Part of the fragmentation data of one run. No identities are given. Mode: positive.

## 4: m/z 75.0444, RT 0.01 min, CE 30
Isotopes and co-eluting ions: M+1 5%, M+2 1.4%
56.965|12
57.034|108
58.029|21
58.066|10
75.044|999

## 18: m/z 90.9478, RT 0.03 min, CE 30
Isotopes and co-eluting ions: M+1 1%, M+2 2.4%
56.965|141
63.033|42
65.039|288
72.938|999
73.047|172
73.084|33
90.948|491

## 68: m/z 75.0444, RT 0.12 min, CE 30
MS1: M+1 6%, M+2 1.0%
57.034|76
58.029|13
58.066|10
75.044|999

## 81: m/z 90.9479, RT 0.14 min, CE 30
56.965|114
63.033|50
65.039|317
72.938|999
73.047|182
90.948|567

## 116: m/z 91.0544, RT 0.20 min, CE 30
56.965|39
63.033|23
65.039|171
72.938|574
73.047|106
73.084|18
91.054|999

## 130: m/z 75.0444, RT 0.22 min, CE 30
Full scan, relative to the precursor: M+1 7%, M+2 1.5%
57.034|75
58.029|10
58.066|7
75.044|999

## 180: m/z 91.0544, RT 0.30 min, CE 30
56.965|52
63.033|28
65.039|171
72.938|533
73.047|100
91.054|999

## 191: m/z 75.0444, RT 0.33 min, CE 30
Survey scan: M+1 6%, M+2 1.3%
56.965|6
57.034|98
58.029|19
58.066|14
75.044|999

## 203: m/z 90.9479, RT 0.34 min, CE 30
56.965|119
63.033|55
65.039|231
72.938|999
73.047|193
90.948|482

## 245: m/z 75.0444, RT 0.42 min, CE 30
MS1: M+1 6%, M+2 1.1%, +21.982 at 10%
56.965|7
57.034|71
58.029|13
75.044|999

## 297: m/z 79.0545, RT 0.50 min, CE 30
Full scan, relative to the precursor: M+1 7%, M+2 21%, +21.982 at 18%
51.024|31
53.003|164
53.039|191
53.998|33
56.965|295
61.011|98
62.019|21
63.998|289
67.510|101
76.516|81
77.039|75
79.055|999

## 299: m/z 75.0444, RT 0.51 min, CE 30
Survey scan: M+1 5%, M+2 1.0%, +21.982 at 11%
56.965|7
57.034|73
58.029|8
75.044|999

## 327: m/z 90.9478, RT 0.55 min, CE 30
56.965|121
63.033|58
65.039|256
72.938|999
73.047|219
90.948|564

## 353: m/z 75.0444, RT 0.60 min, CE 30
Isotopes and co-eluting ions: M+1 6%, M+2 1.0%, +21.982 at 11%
55.055|6
57.034|84
58.029|13
58.066|10
75.044|999

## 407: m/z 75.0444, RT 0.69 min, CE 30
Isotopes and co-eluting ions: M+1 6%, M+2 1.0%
56.965|10
57.034|100
58.029|17
58.066|9
75.044|999

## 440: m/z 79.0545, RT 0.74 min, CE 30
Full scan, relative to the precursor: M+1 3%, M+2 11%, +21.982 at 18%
51.024|25
53.003|140
53.039|187
53.998|11
55.018|9
56.965|251
61.011|92
62.019|18
63.998|270
67.510|85
76.018|10
76.516|80
77.039|76
79.055|999

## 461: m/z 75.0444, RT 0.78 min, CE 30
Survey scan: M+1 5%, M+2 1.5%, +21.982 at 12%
55.055|6
56.965|10
57.034|86
58.029|16
58.037|5
58.066|8
75.044|999

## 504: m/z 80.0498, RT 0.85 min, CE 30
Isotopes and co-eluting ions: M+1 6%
53.003|278
53.039|999
53.998|41
55.055|69
62.990|43
65.039|209
66.047|177
80.050|999

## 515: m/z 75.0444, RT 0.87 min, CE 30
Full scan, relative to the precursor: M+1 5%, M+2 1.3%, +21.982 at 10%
56.965|15
57.034|102
58.029|24
58.037|8
58.066|13
75.044|999

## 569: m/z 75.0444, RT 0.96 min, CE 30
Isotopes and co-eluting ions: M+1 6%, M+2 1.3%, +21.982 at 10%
56.965|10
57.034|112
58.029|21
58.037|7
58.066|15
75.044|999

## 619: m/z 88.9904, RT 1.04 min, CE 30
57.034|31
61.029|999
70.980|53
72.081|317
88.990|108

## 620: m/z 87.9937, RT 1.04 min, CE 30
61.029|999
69.983|54
70.980|53
71.013|32
72.081|223
87.994|100

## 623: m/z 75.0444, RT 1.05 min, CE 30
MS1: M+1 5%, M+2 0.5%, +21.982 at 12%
57.034|81
58.029|16
58.066|45
68.925|7
75.044|999

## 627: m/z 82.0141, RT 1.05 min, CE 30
53.003|37
53.039|34
55.055|429
62.024|56
71.030|999
80.035|293
80.058|130

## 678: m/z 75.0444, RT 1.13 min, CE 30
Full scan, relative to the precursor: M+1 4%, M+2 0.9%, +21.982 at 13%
57.034|157
58.029|38
58.066|115
69.132|15
75.044|999

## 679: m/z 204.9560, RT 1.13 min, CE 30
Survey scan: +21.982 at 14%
90.977|999

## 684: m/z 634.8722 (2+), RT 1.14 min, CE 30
90.977|266
158.963|400
226.950|999
294.937|49
362.924|221
430.912|104

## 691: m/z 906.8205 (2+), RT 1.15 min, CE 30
158.963|244
226.950|999
294.937|62
362.924|371
430.911|412
498.899|153
566.885|109
634.872|46
702.859|39

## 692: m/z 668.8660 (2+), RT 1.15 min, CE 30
158.963|389
226.950|999
227.954|33
294.937|52
362.924|246
430.911|227
498.899|67
566.885|59

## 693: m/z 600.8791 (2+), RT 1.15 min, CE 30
90.977|393
158.963|453
226.950|999
227.954|31
294.937|54
362.924|222
430.911|199
498.899|41

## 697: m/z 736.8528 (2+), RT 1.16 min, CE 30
158.963|363
226.950|999
227.954|35
294.937|57
362.924|274
430.911|255
498.899|75
566.886|77
634.872|48
702.859|44

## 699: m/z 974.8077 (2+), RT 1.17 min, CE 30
158.963|229
226.950|999
294.937|69
362.924|359
430.912|427
498.899|159
566.886|158
634.872|82
702.859|65
770.846|41
838.833|37
906.821|30

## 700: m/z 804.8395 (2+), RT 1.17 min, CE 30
158.963|337
226.950|999
227.954|32
294.937|60
362.924|313
430.911|308
498.899|103
566.886|99
634.872|74
702.859|83
770.846|51

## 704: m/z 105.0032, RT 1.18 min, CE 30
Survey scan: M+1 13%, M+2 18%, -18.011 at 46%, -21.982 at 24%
68.983|351
86.993|619
87.994|82
105.003|999

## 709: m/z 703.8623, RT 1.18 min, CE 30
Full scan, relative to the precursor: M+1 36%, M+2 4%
90.977|501
91.980|33
158.963|475
159.967|86
226.950|999
227.954|283
228.955|70
294.937|56
362.924|179
363.928|114
430.912|78
431.915|58

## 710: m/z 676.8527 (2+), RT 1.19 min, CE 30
106.951|183
158.963|349
174.937|142
226.950|999
227.954|31
242.924|459
294.938|58
310.911|33
362.924|274
378.898|98
430.911|250
446.885|90
498.899|78
566.886|71
634.873|37

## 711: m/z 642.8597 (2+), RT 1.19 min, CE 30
90.977|302
106.951|210
158.963|379
174.937|148
226.950|999
242.924|475
294.937|52
310.911|35
362.924|259
378.898|90
430.911|232
446.885|68
498.899|72
566.886|45

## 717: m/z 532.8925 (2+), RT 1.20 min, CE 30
90.977|596
96.843|112
124.922|87
158.963|384
186.912|83
191.076|164
226.950|438
228.922|93
288.859|174
328.850|999
346.862|488
350.832|312
368.844|978
396.838|556
414.843|162
418.820|170
436.830|404
464.825|194

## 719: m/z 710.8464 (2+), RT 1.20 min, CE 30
106.951|139
158.963|369
174.937|147
226.950|999
242.924|471
302.889|141
322.886|78
362.924|280
370.870|163
378.898|101
388.871|79
430.912|287
438.851|205
446.886|107
498.900|105
506.840|164
566.888|99
574.824|118

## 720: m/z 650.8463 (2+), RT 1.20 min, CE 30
90.977|401
106.951|317
158.963|354
174.937|239
226.950|587
242.924|999
310.911|82
350.833|87
362.925|88
378.898|213
379.036|95
486.807|108
532.764|384
533.862|105
554.794|112
600.751|136
622.782|105
690.770|83

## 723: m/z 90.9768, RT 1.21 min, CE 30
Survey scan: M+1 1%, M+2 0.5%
54.410|646
69.644|874
69.647|999
72.591|654
75.335|685

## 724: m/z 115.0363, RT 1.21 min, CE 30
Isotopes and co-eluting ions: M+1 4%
58.523|42
69.363|106
70.066|999
75.818|41
84.816|42
96.839|46
105.003|65
115.036|259

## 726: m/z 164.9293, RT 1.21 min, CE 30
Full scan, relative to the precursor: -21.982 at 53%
62.982|168
164.929|999

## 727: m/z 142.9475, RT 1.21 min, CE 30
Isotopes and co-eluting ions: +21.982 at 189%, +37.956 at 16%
68.353|98
96.844|32
124.937|999
142.947|718

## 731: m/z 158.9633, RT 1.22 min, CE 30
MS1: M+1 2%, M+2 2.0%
68.063|57
90.977|999

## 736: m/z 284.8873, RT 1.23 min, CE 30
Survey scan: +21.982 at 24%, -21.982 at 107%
164.929|999
266.877|125

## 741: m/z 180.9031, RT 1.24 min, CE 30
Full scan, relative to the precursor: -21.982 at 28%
55.067|5
68.490|33
180.903|999

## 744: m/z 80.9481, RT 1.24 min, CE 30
69.001|12
69.004|9
80.948|999

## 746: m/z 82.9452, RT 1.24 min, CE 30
68.941|21
79.955|5
82.945|999

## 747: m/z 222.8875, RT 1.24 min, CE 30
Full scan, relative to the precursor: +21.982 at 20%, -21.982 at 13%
96.922|144
164.929|999

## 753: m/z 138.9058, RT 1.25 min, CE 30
80.948|999

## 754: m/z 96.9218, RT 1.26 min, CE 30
50.653|14
56.342|14
61.265|17
66.096|16
67.768|15
68.645|84
76.592|14
96.922|999

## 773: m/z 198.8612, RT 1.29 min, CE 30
80.948|999
82.945|525

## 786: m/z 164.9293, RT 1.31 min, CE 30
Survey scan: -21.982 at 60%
62.982|216
120.003|23
121.007|22
164.929|999

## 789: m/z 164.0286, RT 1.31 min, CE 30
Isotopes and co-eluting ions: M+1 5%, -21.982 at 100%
62.982|636
120.003|999
120.966|94
164.029|634

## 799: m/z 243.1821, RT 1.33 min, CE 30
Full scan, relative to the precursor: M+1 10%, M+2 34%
104.107|999
105.110|44

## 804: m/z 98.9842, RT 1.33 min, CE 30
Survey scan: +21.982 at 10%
55.055|6
79.055|7
81.070|45
98.984|999

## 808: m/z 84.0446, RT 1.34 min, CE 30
53.003|32
56.050|391
57.034|38
67.055|33
84.045|999

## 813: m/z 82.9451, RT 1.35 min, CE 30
53.003|87
55.055|242
56.050|999
82.945|615

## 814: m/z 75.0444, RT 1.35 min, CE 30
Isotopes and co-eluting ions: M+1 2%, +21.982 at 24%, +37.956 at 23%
57.034|139
57.053|38
58.029|33
58.037|18
58.066|24
75.044|999

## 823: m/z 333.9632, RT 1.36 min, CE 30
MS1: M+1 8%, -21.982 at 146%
142.947|110
164.929|672
180.903|46
186.911|32
214.005|999
215.009|54
315.953|108
333.963|285

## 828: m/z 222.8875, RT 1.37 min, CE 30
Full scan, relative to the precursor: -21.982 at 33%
164.929|999

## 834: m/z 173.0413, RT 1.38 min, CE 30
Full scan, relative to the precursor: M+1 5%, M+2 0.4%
98.984|118
173.041|999

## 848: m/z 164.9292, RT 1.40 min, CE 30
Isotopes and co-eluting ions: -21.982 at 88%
62.982|165
164.929|999

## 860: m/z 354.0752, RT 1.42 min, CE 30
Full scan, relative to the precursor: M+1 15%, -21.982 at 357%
62.982|69
104.008|73
104.992|161
132.987|999
133.990|32
146.018|100
164.929|66
172.034|78
176.041|31
216.023|180
226.067|111
244.078|402
336.065|236
354.076|767

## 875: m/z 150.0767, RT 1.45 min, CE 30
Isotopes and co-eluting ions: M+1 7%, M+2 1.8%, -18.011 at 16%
88.076|5
150.077|999

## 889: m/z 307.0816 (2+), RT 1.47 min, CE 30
76.022|61
76.040|264
84.045|959
130.049|999
131.045|71
140.016|58
162.021|77
177.032|251
179.048|191
209.004|61
211.020|58
231.042|301
235.019|154
243.042|108
257.075|86
275.566|82
298.569|58
355.072|242

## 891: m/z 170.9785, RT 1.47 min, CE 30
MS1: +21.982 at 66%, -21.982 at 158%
72.045|31
89.071|34
124.937|999
142.948|39
170.979|215

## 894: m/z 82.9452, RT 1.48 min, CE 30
53.003|23
55.055|184
56.050|593
70.001|20
82.945|999

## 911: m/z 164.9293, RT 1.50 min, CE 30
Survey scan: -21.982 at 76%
62.982|168
164.929|999

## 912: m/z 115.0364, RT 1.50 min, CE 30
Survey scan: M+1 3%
70.066|999
87.044|31

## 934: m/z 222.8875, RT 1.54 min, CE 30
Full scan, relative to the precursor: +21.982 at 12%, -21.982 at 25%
96.922|35
164.929|999

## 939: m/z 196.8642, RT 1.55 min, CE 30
80.948|999

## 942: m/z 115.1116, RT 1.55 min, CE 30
59.050|33
70.066|999
87.044|47

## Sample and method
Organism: Homo sapiens
Material: colorectal cancer cells
Strain: RKO
Time: 72 h pyruvate deprivation
Genotype: SIRT3 knockdown (shSIRT3)
Method: positive mode, HSS T3 reversed phase
Treatment: nicotinamide 10 mM for 6 h, then pyruvate deprivation
Study: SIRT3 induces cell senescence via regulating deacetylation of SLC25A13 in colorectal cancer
